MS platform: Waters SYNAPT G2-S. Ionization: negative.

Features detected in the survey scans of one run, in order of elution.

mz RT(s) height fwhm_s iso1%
351.018 283 1.9e3 18 -
184.098 283 1.3e3 5 -
513.233 283 4.2e2 3 -
259.097 283 3.3e2 6 -
277.004 283 3.0e2 11 -
135.045 283 2.7e2 4 -
415.196 283 2.6e2 18 -
383.171 284 2.3e3 6 -
363.165 284 1.4e3 8 -
271.062 284 7.2e2 7 20
271.155 284 6.5e2 19 -
238.108 284 6.4e2 9 -
251.129 284 4.2e2 6 -
429.138 284 3.4e2 5 -
445.206 284 3.2e2 11 -
385.114 284 3.0e2 6 -
198.113 285 2.7e3 5 12
256.155 285 1.1e3 6 -
373.151 285 1.0e3 7 -
405.176 285 6.3e2 6 -
501.257 285 4.9e2 7 -
279.134 285 4.1e2 5 -
253.050 285 3.4e2 7 -
399.129 285 2.9e2 16 -
389.145 286 1.2e3 11 22
265.144 286 1.1e3 6 -
593.155 286 3.9e2 6 -
213.113 286 3.7e2 8 -
347.134 286 3.0e2 15 -
361.187 288 3.0e3 6 18
447.130 288 2.7e3 6 25
508.222 288 1.1e3 17 -
475.089 288 6.1e2 18 -
337.125 288 5.3e2 6 -
453.176 288 4.8e2 7 -
253.144 288 4.7e2 7 -
579.263 288 4.5e2 8 -
477.138 288 4.3e2 6 -
431.228 288 4.3e2 13 -
316.122 288 4.1e2 5 -
357.118 288 3.6e2 9 -
463.184 288 2.9e2 11 -
488.160 289 4.3e3 6 23
347.171 289 3.3e3 5 12
377.197 289 2.3e3 6 -
359.117 289 1.2e3 4 -
343.084 289 7.6e2 6 -
267.160 289 7.4e2 7 -
255.160 289 5.6e2 8 -
431.191 289 3.0e2 19 -
253.017 290 1.1e3 31 24
347.208 290 5.7e2 6 -
254.100 290 5.3e2 4 -
301.147 290 4.8e2 6 -
421.114 290 3.2e2 4 -
376.144 290 3.0e2 44 -
315.181 290 2.6e2 22 -
411.166 291 8.8e2 6 -
284.150 291 8.5e2 4 -
525.270 291 6.2e2 7 -
287.055 291 5.7e2 5 -
201.112 291 4.1e2 6 -
332.060 291 3.4e2 5 -
471.162 291 3.2e2 4 -
431.145 291 3.0e2 11 -
301.001 291 2.8e2 30 -
393.175 291 2.7e2 8 -
457.142 292 2.2e3 5 17
638.267 292 1.9e3 4 -
242.139 292 1.6e3 6 13
395.167 292 1.2e3 3 -
119.034 292 9.2e2 4 -
359.171 292 7.6e2 16 -
179.056 292 6.8e2 5 -
391.198 292 6.6e2 6 -
493.141 292 5.7e2 6 -
473.111 292 5.6e2 4 -
257.176 292 5.2e2 5 -
501.197 292 4.9e2 5 -
525.127 292 4.3e2 5 -
280.973 292 4.2e2 11 -
461.108 292 3.9e2 5 -
403.197 292 3.5e2 5 -
272.153 292 3.2e2 12 -
472.105 292 3.1e2 6 -
161.045 292 3.1e2 4 -
831.336 292 3.1e2 4 -
628.332 292 2.9e2 4 -
463.152 292 2.8e2 4 -
425.181 293 3.4e3 5 31
439.161 293 1.5e3 5 -
323.160 293 1.2e3 5 -
210.076 293 1.1e3 5 -
785.336 293 1.1e3 5 -
409.160 293 9.7e2 4 -
509.161 293 5.8e2 5 -
215.128 293 4.9e2 5 -
829.386 293 4.2e2 4 -
196.098 293 4.1e2 4 -
169.087 293 3.4e2 5 -
